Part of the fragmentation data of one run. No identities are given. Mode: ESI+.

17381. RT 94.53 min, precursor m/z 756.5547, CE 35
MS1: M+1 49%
ProductMz,INTENSITY
325.162,30
389.413,28
411.777,28
437.464,39
476.072,19
502.336,29
507.380,26
520.094,36
583.873,64
621.530,57
645.750,100
699.612,26
721.799,48
737.496,19

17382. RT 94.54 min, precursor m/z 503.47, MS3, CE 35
ProductMz,INTENSITY
153.437,3
264.327,7
280.435,8
281.363,4
308.428,4
443.507,18
444.405,100

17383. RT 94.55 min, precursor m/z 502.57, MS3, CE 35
ProductMz,INTENSITY
182.057,4
218.041,3
263.931,4
280.127,9
290.269,4
307.508,10
443.349,100
444.367,68

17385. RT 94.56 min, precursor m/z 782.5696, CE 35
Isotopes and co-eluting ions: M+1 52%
ProductMz,INTENSITY
262.193,100
264.141,29
481.392,18
526.644,35
650.923,14
699.487,7
747.387,16

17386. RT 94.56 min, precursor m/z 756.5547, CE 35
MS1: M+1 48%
ProductMz,INTENSITY
263.822,33
359.976,42
396.479,66
400.232,34
411.380,52
425.284,34
496.452,60
497.451,50
500.475,52
549.478,37
573.312,38
614.487,100
689.354,37
737.822,64

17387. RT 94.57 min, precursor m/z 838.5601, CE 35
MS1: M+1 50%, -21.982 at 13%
ProductMz,INTENSITY
653.456,100

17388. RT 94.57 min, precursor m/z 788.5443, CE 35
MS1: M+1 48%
ProductMz,INTENSITY
603.669,6
604.571,33
605.621,100
754.924,4
771.901,6

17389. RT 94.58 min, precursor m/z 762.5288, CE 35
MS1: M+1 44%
ProductMz,INTENSITY
515.452,4
577.020,12
577.645,100
744.546,4

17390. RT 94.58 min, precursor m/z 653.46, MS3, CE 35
ProductMz,INTENSITY
211.397,19
239.266,23
241.522,35
303.422,42
363.162,17
369.331,100
393.506,35

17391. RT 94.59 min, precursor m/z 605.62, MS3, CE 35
ProductMz,INTENSITY
184.003,17
205.238,82
264.114,45
265.425,100
266.598,48
268.132,19
325.687,45
511.565,16
531.624,67

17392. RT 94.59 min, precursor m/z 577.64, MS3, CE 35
ProductMz,INTENSITY
239.015,23
257.189,40
265.495,100
280.408,32

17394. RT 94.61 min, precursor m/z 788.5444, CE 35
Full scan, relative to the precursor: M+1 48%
ProductMz,INTENSITY
524.136,14
591.880,3
603.968,15
604.759,29
605.571,100
754.424,7
772.703,5

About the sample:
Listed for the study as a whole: food metagenome, blank sample
Instrument: LTQ-FT (Thermo Fisher Scientific)
Sample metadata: organism: food metagenome; food: Bread
Dataset: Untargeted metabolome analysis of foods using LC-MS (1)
